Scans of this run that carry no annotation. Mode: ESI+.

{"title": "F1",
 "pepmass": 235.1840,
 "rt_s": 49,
 "ions": [[86.095, 17], [156.063, 6], [173.078, 5], [179.062, 6], [202.056, 4], [212.966, 5], [213.962, 4], [218.007, 4], [218.113, 6], [219.110, 2], [219.204, 7], [220.066, 7], [225.224, 4], [235.180, 100]]}

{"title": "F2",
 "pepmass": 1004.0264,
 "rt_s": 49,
 "ions": [[345.048, 7], [367.780, 9], [693.669, 6], [699.854, 4], [722.694, 8], [747.846, 5], [882.901, 8], [930.423, 6], [943.987, 100], [944.058, 16], [944.989, 11]]}

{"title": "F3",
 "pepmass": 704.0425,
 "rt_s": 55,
 "ions": [[273.137, 12], [290.878, 10], [356.409, 20], [399.058, 9], [426.795, 12], [490.695, 12], [509.874, 10], [604.643, 6], [622.012, 10], [637.696, 5], [639.353, 6], [644.010, 100], [645.010, 27]]}

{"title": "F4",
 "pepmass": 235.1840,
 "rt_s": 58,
 "ions": [[86.096, 53], [100.991, 67], [125.026, 38], [206.981, 27], [212.962, 36], [217.108, 100]]}

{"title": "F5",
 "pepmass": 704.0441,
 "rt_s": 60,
 "ions": [[320.906, 7], [376.065, 6], [411.283, 7], [467.954, 8], [541.952, 5], [579.988, 11], [622.032, 8], [644.013, 100], [645.030, 11], [656.914, 6]]}

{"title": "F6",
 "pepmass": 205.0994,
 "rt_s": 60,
 "ions": [[110.076, 8], [146.064, 8], [158.011, 6], [159.101, 6], [160.076, 8], [188.072, 100], [189.077, 12], [205.102, 7]]}

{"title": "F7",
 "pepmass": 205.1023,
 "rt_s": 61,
 "ions": [[144.069, 10], [146.062, 7], [147.069, 6], [150.068, 8], [159.093, 14], [160.133, 9], [186.956, 5], [186.992, 7], [188.069, 100]]}

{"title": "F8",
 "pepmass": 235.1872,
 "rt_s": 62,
 "ions": [[86.095, 100], [143.070, 79], [177.050, 32], [187.146, 44], [193.009, 58], [194.946, 42], [199.107, 42], [202.052, 41], [210.976, 36], [220.058, 36]]}

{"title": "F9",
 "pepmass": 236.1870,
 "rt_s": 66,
 "ions": [[86.095, 66], [194.943, 30], [207.027, 22], [236.186, 100]]}

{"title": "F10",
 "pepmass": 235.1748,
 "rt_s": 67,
 "ions": [[86.096, 100], [87.102, 33], [195.062, 15], [210.962, 12], [217.104, 36]]}

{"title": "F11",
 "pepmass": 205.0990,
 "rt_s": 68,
 "ions": [[127.108, 8], [132.084, 7], [144.083, 12], [146.056, 14], [158.060, 10], [176.008, 6], [181.059, 7], [186.961, 8], [188.067, 100], [188.152, 13], [189.077, 9], [205.095, 17]]}

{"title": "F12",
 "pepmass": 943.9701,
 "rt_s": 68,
 "ions": [[209.078, 100], [488.894, 62], [522.775, 66], [585.951, 91], [690.694, 66], [714.966, 66], [910.376, 62]]}

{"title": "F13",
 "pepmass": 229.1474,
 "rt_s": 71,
 "ions": [[133.098, 12], [141.054, 15], [169.094, 11], [181.954, 15], [204.964, 14], [206.030, 5], [211.075, 14], [219.962, 16], [221.040, 17], [229.151, 100]]}

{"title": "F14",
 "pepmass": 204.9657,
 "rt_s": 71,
 "ions": [[144.042, 12], [144.078, 13], [145.990, 11], [146.061, 17], [156.077, 5], [159.087, 17], [187.099, 20], [188.070, 100]]}

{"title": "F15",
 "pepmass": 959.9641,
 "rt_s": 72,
 "ions": [[322.887, 6], [384.947, 17], [431.930, 14], [661.717, 9], [757.168, 6], [826.962, 7], [933.031, 4], [945.038, 9], [958.017, 31], [959.972, 100]]}

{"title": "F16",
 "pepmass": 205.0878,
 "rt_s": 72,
 "ions": [[134.063, 10], [146.064, 15], [188.071, 100], [189.076, 20], [190.074, 10]]}

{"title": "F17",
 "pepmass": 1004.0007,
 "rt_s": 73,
 "ions": [[86.096, 7], [433.933, 18], [519.000, 7], [646.610, 7], [665.056, 12], [734.574, 13], [756.768, 9], [882.970, 13], [943.724, 8], [943.988, 100], [944.039, 34], [944.981, 17], [945.990, 6]]}

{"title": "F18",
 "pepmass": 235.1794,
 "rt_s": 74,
 "ions": [[86.096, 18], [191.165, 6], [217.109, 5], [235.183, 100]]}

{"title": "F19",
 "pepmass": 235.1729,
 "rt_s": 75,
 "ions": [[86.093, 100], [87.100, 91], [154.978, 27], [163.017, 8], [207.042, 32], [217.164, 41]]}

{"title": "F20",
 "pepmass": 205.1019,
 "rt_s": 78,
 "ions": [[132.080, 7], [144.006, 9], [144.084, 14], [146.059, 17], [169.088, 13], [170.059, 11], [187.003, 16], [188.071, 100], [205.105, 9]]}

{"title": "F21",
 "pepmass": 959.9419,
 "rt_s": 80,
 "ions": [[125.034, 100], [173.078, 49], [337.119, 42], [509.862, 74], [514.740, 38], [574.875, 55], [580.796, 47], [628.869, 38], [629.058, 78], [639.693, 36], [643.994, 64], [656.563, 47], [677.632, 28], [709.835, 82], [783.767, 66], [895.046, 41], [921.998, 29], [943.487, 63], [947.393, 29]]}

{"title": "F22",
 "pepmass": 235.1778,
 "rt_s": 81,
 "ions": [[86.096, 25], [159.009, 8], [163.981, 10], [173.094, 8], [190.157, 8], [209.026, 8], [235.179, 100]]}

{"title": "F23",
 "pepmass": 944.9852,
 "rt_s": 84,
 "ions": [[260.856, 89], [420.954, 100], [538.878, 28], [644.020, 40], [705.756, 28], [765.453, 27], [791.800, 43], [924.992, 19]]}

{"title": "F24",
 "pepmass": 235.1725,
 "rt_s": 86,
 "ions": [[86.100, 100], [149.939, 44], [168.975, 74], [191.135, 53], [192.947, 43], [218.105, 36], [225.065, 52], [228.961, 52]]}

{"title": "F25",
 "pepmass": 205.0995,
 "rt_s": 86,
 "ions": [[118.065, 9], [130.064, 22], [144.075, 9], [146.058, 25], [159.092, 13], [165.110, 9], [169.078, 8], [188.070, 100], [189.075, 13], [205.096, 44]]}

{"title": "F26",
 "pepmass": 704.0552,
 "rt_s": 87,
 "ions": [[84.081, 15], [249.064, 13], [344.060, 5], [345.804, 9], [354.305, 22], [362.722, 10], [430.909, 8], [447.055, 9], [517.024, 10], [538.869, 10], [577.176, 10], [644.016, 100], [644.990, 7], [647.084, 7]]}

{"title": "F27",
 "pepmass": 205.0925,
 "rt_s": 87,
 "ions": [[159.092, 8], [163.936, 7], [176.017, 10], [188.073, 100], [189.073, 8], [205.094, 24]]}

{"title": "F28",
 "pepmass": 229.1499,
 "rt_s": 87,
 "ions": [[116.067, 55], [120.965, 60], [135.946, 100], [142.982, 67], [163.935, 84], [168.109, 72]]}

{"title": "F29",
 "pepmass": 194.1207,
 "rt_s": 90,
 "ions": [[89.060, 9], [152.964, 16], [166.987, 8], [174.967, 4], [194.119, 100]]}

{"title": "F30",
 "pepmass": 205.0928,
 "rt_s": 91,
 "ions": [[146.058, 14], [147.057, 4], [159.066, 8], [176.011, 10], [177.960, 10], [188.070, 100], [189.076, 11]]}

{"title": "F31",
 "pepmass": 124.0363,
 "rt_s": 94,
 "ions": [[124.043, 80], [124.067, 68], [124.088, 100], [124.157, 14]]}

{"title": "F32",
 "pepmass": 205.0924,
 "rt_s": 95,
 "ions": [[105.938, 10], [132.086, 10], [146.058, 29], [149.098, 10], [158.007, 9], [187.003, 7], [187.970, 10], [188.070, 100], [189.072, 11]]}

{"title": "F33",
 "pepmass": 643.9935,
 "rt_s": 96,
 "ions": [[169.028, 92], [255.081, 57], [273.019, 95], [288.022, 54], [352.936, 51], [395.288, 63], [412.410, 17], [463.772, 35], [524.025, 38], [627.035, 100]]}

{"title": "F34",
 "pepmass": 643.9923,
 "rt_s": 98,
 "ions": [[281.995, 100], [312.073, 49], [339.017, 54], [441.291, 73], [513.805, 38], [594.885, 56]]}

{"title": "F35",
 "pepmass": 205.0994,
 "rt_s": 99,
 "ions": [[91.056, 7], [118.069, 12], [119.069, 8], [144.083, 10], [146.057, 22], [159.090, 5], [160.074, 10], [160.097, 8], [165.107, 7], [188.071, 100], [189.073, 8], [205.096, 47]]}

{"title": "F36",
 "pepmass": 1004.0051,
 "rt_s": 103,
 "ions": [[265.108, 10], [385.982, 8], [524.255, 5], [598.919, 5], [664.650, 8], [757.517, 8], [777.746, 5], [790.030, 7], [809.009, 6], [821.976, 9], [872.020, 8], [922.005, 9], [944.006, 100], [944.418, 9], [945.011, 11]]}

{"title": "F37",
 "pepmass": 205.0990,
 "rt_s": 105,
 "ions": [[146.056, 11], [147.062, 8], [159.093, 9], [188.070, 100], [189.071, 23], [193.090, 4], [205.096, 27]]}

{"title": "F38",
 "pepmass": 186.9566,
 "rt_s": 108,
 "ions": [[84.960, 65], [97.966, 36], [120.977, 32], [145.935, 36], [146.063, 100], [163.072, 34], [163.119, 39], [170.057, 36], [170.151, 39], [181.948, 24], [182.953, 43], [184.126, 47]]}

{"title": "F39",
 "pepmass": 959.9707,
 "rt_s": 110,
 "ions": [[338.146, 7], [473.005, 17], [504.113, 12], [588.841, 13], [616.793, 13], [720.791, 10], [912.990, 7], [959.979, 100]]}

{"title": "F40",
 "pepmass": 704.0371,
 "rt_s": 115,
 "ions": [[80.952, 10], [239.052, 9], [292.958, 8], [351.981, 19], [404.063, 6], [449.944, 10], [506.800, 5], [572.831, 12], [574.883, 9], [622.028, 7], [644.009, 100], [644.788, 4], [645.009, 20], [646.004, 8]]}

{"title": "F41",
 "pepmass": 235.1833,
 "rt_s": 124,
 "ions": [[86.097, 11], [192.948, 4], [195.910, 1], [209.030, 5], [217.118, 6], [233.041, 5], [235.180, 100]]}

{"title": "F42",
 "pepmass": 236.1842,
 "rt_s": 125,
 "ions": [[86.098, 46], [87.098, 41], [127.044, 56], [141.100, 52], [212.967, 98], [236.181, 100]]}

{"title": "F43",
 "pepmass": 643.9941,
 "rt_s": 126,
 "ions": [[283.251, 26], [291.014, 100], [303.895, 57], [420.924, 47], [436.060, 63], [439.826, 33], [460.819, 70], [560.867, 91]]}

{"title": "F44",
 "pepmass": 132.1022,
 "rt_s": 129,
 "ions": [[86.095, 25], [101.955, 12], [115.074, 17], [122.021, 14], [132.099, 100]]}

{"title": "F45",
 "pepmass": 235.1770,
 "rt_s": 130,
 "ions": [[86.095, 14], [173.029, 5], [211.999, 5], [231.930, 6], [235.181, 100]]}

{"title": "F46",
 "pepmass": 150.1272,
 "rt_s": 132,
 "ions": [[91.063, 27], [119.082, 24], [121.025, 11], [132.001, 8], [140.985, 12], [150.126, 100]]}

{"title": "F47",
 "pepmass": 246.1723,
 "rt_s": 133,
 "ions": [[86.092, 100], [91.965, 16], [157.992, 64]]}

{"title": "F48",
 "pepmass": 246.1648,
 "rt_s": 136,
 "ions": [[86.097, 100], [168.087, 34], [187.097, 91], [223.997, 32]]}

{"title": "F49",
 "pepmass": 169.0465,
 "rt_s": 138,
 "ions": [[109.030, 25], [111.043, 22], [141.055, 14], [142.056, 18], [146.961, 25], [169.050, 100]]}

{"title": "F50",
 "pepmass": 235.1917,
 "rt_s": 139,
 "ions": [[86.101, 100], [102.035, 78], [138.966, 57], [154.094, 86], [200.102, 41], [210.960, 57], [211.048, 42], [212.965, 47], [217.110, 81], [229.988, 62]]}

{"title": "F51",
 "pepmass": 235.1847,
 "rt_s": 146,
 "ions": [[86.098, 12], [173.078, 3], [214.006, 3], [217.107, 1], [235.182, 100]]}

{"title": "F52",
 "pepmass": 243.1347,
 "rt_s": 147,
 "ions": [[132.107, 20], [140.072, 18], [197.135, 100], [225.117, 23]]}

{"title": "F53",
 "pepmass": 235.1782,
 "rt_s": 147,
 "ions": [[86.095, 23], [125.035, 5], [173.088, 6], [188.967, 8], [206.895, 3], [209.031, 4], [213.966, 5], [217.107, 11], [218.104, 3], [235.180, 100]]}

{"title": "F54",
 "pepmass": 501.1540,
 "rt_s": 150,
 "ions": [[177.135, 5], [180.955, 24], [276.964, 13], [283.799, 12], [293.208, 10], [398.891, 7], [415.131, 11], [501.158, 100]]}

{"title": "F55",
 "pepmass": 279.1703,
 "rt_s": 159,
 "ions": [[115.080, 49], [120.082, 100], [149.021, 42], [154.059, 32], [167.033, 47], [198.946, 34], [220.940, 56], [233.163, 36], [243.049, 70]]}

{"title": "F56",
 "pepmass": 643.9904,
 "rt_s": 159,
 "ions": [[232.088, 43], [366.973, 43], [453.989, 52], [461.767, 78], [483.889, 80], [575.215, 62], [584.006, 60], [640.993, 100]]}

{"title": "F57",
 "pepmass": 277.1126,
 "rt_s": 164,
 "ions": [[86.095, 48], [109.064, 60], [166.081, 92], [181.088, 30], [215.017, 52], [215.130, 62], [217.114, 48], [231.114, 100], [232.122, 51], [236.951, 53], [237.068, 54], [243.162, 36], [275.146, 60]]}

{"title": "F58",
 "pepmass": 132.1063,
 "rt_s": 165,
 "ions": [[75.025, 13], [86.097, 27], [132.106, 100]]}

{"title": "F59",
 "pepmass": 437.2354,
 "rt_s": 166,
 "ions": [[164.920, 73], [171.013, 90], [206.015, 100], [218.002, 45], [265.038, 49], [331.236, 79], [388.889, 56], [396.885, 61], [435.241, 45], [435.389, 54]]}

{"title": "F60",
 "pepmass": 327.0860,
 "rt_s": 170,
 "ions": [[106.075, 12], [124.087, 23], [175.044, 58], [176.037, 11], [177.057, 11], [187.034, 15], [189.056, 10], [209.078, 12], [211.150, 11], [223.171, 15], [243.845, 6], [267.254, 11], [285.280, 8], [286.282, 10], [289.218, 13], [325.175, 28], [325.264, 15], [325.283, 12], [327.090, 100]]}

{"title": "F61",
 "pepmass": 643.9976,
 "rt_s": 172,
 "ions": [[259.077, 100], [290.956, 64], [296.895, 44], [316.942, 45], [322.882, 62], [351.946, 44], [354.948, 40], [356.994, 54], [360.828, 15], [509.914, 21], [605.174, 42], [641.481, 28]]}

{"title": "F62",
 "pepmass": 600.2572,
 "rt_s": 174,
 "ions": [[136.062, 11], [184.048, 4], [202.098, 7], [214.988, 7], [233.116, 7], [249.112, 100], [249.936, 5], [250.113, 34], [251.128, 8], [267.121, 86], [346.766, 8], [411.187, 8], [442.104, 9], [447.441, 8]]}

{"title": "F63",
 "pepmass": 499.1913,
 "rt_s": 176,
 "ions": [[184.068, 11], [307.026, 18], [316.163, 19], [325.159, 14], [357.158, 10], [393.057, 16], [435.017, 13], [495.848, 7], [499.189, 100]]}

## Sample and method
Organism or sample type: Homo sapiens
Mass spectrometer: maXis
Preparation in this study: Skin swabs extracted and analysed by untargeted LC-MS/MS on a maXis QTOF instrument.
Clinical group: psoriasis
Material: skin swab
Project: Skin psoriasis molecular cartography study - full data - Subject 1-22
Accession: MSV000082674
